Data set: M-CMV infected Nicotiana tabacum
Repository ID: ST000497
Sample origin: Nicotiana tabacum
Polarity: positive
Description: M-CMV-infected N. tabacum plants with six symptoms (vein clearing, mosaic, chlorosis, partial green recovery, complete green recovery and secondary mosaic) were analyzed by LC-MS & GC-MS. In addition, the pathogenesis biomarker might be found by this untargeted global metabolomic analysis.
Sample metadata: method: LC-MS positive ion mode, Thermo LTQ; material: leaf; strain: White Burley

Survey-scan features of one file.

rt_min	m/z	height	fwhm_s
4.21	625.5	1.2e4	8
4.21	837.1	4.5e4	5
4.21	535.8	2.7e4	2
4.21	347.2	2.0e4	2
4.21	489.3	1.5e4	6
4.22	341.5	4.9e4	3
4.22	218.2	3.3e4	2
4.22	226.2	3.1e4	2
4.22	405.1	1.6e4	3
4.22	789.5	1.4e4	2
4.22	471.9	1.2e4	5
4.23	194.2	4.4e4	3
4.23	255.2	3.7e4	2
4.23	523.2	2.7e4	3
4.23	522.2	2.5e4	3
4.23	254.2	2.2e4	3
4.23	240.1	2.2e4	5
4.23	547.5	2.1e4	3
4.23	463.1	2.0e4	2
4.23	356.3	1.8e4	4
4.23	494.6	1.8e4	2
4.23	412.2	1.7e4	2
4.23	458.1	1.6e4	2
4.23	357.2	1.6e4	3
4.23	404.5	1.3e4	3
4.23	86.4	4.6e4	6
4.23	395.4	2.1e4	3
4.23	361.5	1.6e4	3
4.24	390.3	3.7e4	2
4.24	744.2	2.9e4	7
4.24	276.0	2.5e4	2
4.24	257.2	2.1e4	3
4.24	277.2	1.3e4	2
4.25	274.2	1.8e4	4
4.25	749.6	1.4e4	8
4.26	238.2	4.5e4	2
4.26	859.5	2.3e4	2
4.26	411.4	2.2e4	3
4.26	375.3	1.9e4	3
4.26	260.1	1.8e4	3
4.26	291.2	1.4e4	3
4.26	282.2	1.4e4	4
4.26	970.9	1.4e4	2
4.26	367.4	1.3e4	4
4.26	376.3	1.3e4	5
4.26	259.1	1.3e4	4
4.26	838.7	1.2e4	3
4.26	549.2	5.4e4	2
4.26	303.5	3.2e4	3
4.26	362.2	2.2e4	8
4.26	129.0	2.1e4	23
4.26	370.2	1.5e4	4
4.26	853.6	1.3e4	3
4.26	559.4	1.3e4	4
4.26	432.4	1.2e4	4
4.27	237.2	2.7e4	3
4.27	537.2	2.2e4	5
4.27	551.4	1.8e4	2
4.28	406.2	2.8e4	3
4.28	346.3	2.0e4	3
4.28	418.3	1.2e4	7
4.28	433.4	4.3e4	2
4.28	492.3	4.2e4	3
4.28	954.5	3.4e4	2
4.28	640.1	3.1e4	2
4.28	267.4	2.1e4	2
4.28	273.2	1.9e4	2
4.28	514.5	1.6e4	4
4.28	645.6	1.6e4	2
4.28	464.6	1.3e4	2
4.29	807.5	1.3e4	3
4.32	323.4	3.2e4	2
4.32	466.3	2.4e4	3
4.32	414.5	1.3e4	5
4.33	295.3	3.9e4	5
4.33	405.3	3.5e4	2
4.33	471.4	3.1e4	2
4.33	226.1	3.1e4	3
4.33	413.4	2.5e4	4
4.33	406.3	2.4e4	2
4.33	520.2	2.3e4	4
4.33	404.3	2.1e4	2
4.33	390.3	1.9e4	3
4.33	408.3	1.6e4	2
4.33	856.2	1.6e4	2
4.33	857.1	1.4e4	1
4.33	427.5	1.3e4	2
4.33	521.2	1.3e4	4
4.33	468.1	1.3e4	3
4.33	879.7	1.3e4	16
4.33	488.2	5.9e4	2
4.33	300.2	3.1e4	3
4.33	286.4	2.6e4	6
4.33	493.3	2.3e4	2
4.33	315.3	1.9e4	3
4.33	499.4	1.8e4	9
4.34	90.1	4.2e4	117
4.34	381.3	3.1e4	2
4.34	358.3	2.0e4	2
4.34	904.2	1.7e4	2
